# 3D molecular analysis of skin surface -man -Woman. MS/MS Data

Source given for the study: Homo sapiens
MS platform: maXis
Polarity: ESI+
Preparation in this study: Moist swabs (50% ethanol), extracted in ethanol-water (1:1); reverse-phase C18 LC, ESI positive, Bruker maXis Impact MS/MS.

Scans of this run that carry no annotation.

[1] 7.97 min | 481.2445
Peak;m/z;intensité
1;125.1014;72
2;188.0979;68
3;188.9997;58
4;206.1521;45
5;244.7824;41
6;270.3125;37
7;297.1362;55
8;299.0742;45
9;311.3011;55
10;333.1941;58
11;343.6905;41
12;359.3045;37
13;362.7379;67
14;367.9455;42
15;383.3436;54
16;387.2568;62
17;406.0910;49
18;411.2083;40
19;439.1403;47
20;441.1419;41
21;442.1247;53
22;442.2126;49
23;445.2897;100
24;460.3070;56
25;461.2799;92
26;477.9393;49
27;479.0624;59
28;479.2890;44
29;479.3434;81

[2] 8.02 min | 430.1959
Peak;m/z;intensité
1;134.9695;40
2;160.9892;41
3;221.1601;57
4;233.0781;59
5;296.6938;78
6;309.2818;51
7;311.2892;100
8;311.8561;68
9;387.2634;52
10;387.7717;70
11;388.2169;37
12;388.2796;45
13;409.2492;54
14;415.3615;55
15;427.1842;62
16;427.3035;39
17;427.3444;96
18;427.7809;59
19;428.2585;60
20;428.3187;38
21;428.3467;91

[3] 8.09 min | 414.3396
Peak;m/z;intensité
1;95.0614;8
2;108.9343;6
3;109.0465;6
4;109.1068;7
5;118.9875;5
6;158.8951;6
7;201.1733;6
8;205.1246;7
9;219.1698;6
10;265.9457;8
11;309.9857;6
12;312.3272;6
13;324.3928;5
14;331.0759;6
15;343.2589;6
16;349.2693;7
17;352.4048;6
18;366.4086;20
19;367.4046;6
20;378.4102;13
21;378.6771;9
22;379.4055;6
23;386.9044;8
24;387.9660;7
25;392.7670;9
26;394.2909;6
27;396.4187;100
28;397.3713;6
29;397.4222;24
30;398.4267;14
31;411.1275;7
32;411.3374;6
33;412.3495;6

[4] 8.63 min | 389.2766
Peak;m/z;intensité
1;109.0133;12
2;117.0891;19
3;123.0972;17
4;127.1488;14
5;129.9853;15
6;135.0019;26
7;149.0228;100
8;149.1209;8
9;150.0264;20
10;154.9933;12
11;167.0353;39
12;168.0315;17
13;191.0242;15
14;197.2275;21
15;198.2316;13
16;255.3021;23
17;256.2697;15
18;257.9770;13
19;297.8983;16
20;313.3069;13
21;313.3410;11
22;314.3105;7
23;323.2432;17
24;328.9466;23
25;331.2824;15
26;346.0003;16
27;369.3386;20
28;369.3937;12
29;371.1898;8
30;387.2020;15
31;387.2451;10

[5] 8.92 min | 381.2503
Peak;m/z;intensité
1;127.0322;47
2;134.1386;41
3;135.0020;36
4;146.9297;22
5;147.0069;38
6;176.0766;45
7;211.1368;41
8;226.9506;59
9;243.8494;37
10;258.0699;58
11;312.0180;32
12;312.9855;46
13;314.9976;100
14;338.1458;30
15;361.0875;44
16;367.3085;45
17;379.1346;44
18;379.2082;16

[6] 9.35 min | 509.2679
Peak;m/z;intensité
1;149.1425;32
2;177.1525;29
3;205.1838;29
4;205.2037;27
5;237.2155;25
6;242.2323;28
7;242.7281;30
8;271.0317;29
9;271.2581;34
10;272.0681;31
11;285.3179;32
12;286.3307;28
13;300.2745;38
14;308.8292;25
15;327.8794;28
16;329.3659;25
17;344.0762;23
18;345.2438;24
19;371.2210;27
20;382.4095;30
21;385.3264;43
22;395.0053;26
23;422.4928;24
24;426.4005;27
25;434.7014;34
26;439.2280;26
27;489.3917;34
28;507.1353;25
29;507.2204;35
30;507.2653;25
31;507.3407;25
32;507.4183;100
33;507.4879;34
34;507.5567;34

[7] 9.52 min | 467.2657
Peak;m/z;intensité
1;92.1159;61
2;135.0067;59
3;141.0553;68
4;147.1011;47
5;158.0936;63
6;217.1096;59
7;226.9450;61
8;227.9539;27
9;234.1827;45
10;256.2031;57
11;257.2554;48
12;265.9661;100
13;286.2871;37
14;315.0099;61
15;330.0162;56
16;332.9548;27
17;333.9542;47
18;354.8073;64
19;370.2361;41
20;379.3130;39
21;383.1366;29
22;396.8484;35
23;420.8207;36
24;431.3700;36
25;432.2592;47
26;464.3759;49
27;465.1911;37
28;465.2365;57
29;465.3439;56
30;465.3553;33
31;465.4144;40

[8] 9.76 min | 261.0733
Peak;m/z;intensité
1;138.9805;56
2;176.9862;19
3;177.1160;39
4;177.1583;44
5;177.1954;25
6;191.9359;78
7;208.1429;100
8;214.0851;51
9;243.8898;41
10;257.7216;80
11;259.0789;83
12;259.1036;83

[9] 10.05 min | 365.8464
Peak;m/z;intensité
1;108.0968;5
2;132.8233;32
3;181.9610;54
4;185.0424;39
5;207.9275;35
6;212.8492;37
7;236.0408;52
8;254.8921;57
9;257.9770;35
10;258.9305;20
11;259.8889;49
12;267.2553;28
13;270.0443;31
14;276.9757;32
15;279.8880;25
16;280.2144;34
17;281.9060;30
18;285.1195;34
19;295.2387;37
20;297.9601;22
21;303.0348;28
22;304.9988;43
23;320.2981;42
24;321.8528;48
25;324.3068;31
26;327.8826;44
27;331.8042;100
28;334.9255;58
29;335.0494;35
30;340.9024;52
31;341.2451;69
32;345.8708;32
33;359.1837;15

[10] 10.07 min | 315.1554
Peak;m/z;intensité
1;120.1563;59
2;135.9820;93
3;151.1671;55
4;180.0094;57
5;183.9694;55
6;231.9950;21
7;260.8139;100
8;265.9493;55
9;296.9856;69
10;313.2079;66
11;315.1547;79

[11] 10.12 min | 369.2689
Peak;m/z;intensité
1;91.0565;100
2;95.0817;35
3;107.0871;39
4;119.0850;33
5;120.0076;33
6;125.1323;35
7;135.1149;40
8;136.1185;30
9;139.1467;28
10;147.1175;94
11;149.1352;39
12;161.1294;65
13;164.0231;25
14;177.9693;48
15;189.1771;26
16;191.1833;31
17;194.1197;35
18;215.1780;34
19;216.1862;35
20;229.2048;34
21;233.2265;43
22;234.9926;23
23;258.2290;33
24;259.1733;22
25;259.2379;33
26;260.2413;23
27;274.2657;22
28;282.2663;25
29;300.2793;23
30;301.9576;34
31;313.2859;23
32;329.2527;30
33;337.7789;22
34;367.2044;23
35;367.2540;41
36;367.2883;27

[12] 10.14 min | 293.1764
Peak;m/z;intensité
1;121.0282;25
2;140.1088;24
3;142.1181;24
4;158.9656;26
5;160.1335;100
6;160.8705;14
7;164.0260;18
8;165.9868;25
9;192.9738;24
10;247.1013;16
11;269.9396;37
12;273.2179;31
13;291.2276;24

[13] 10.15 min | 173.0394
Peak;m/z;intensité
1;113.9830;90
2;137.1727;94
3;144.0132;82
4;146.1033;78
5;159.0708;100
6;164.0566;86
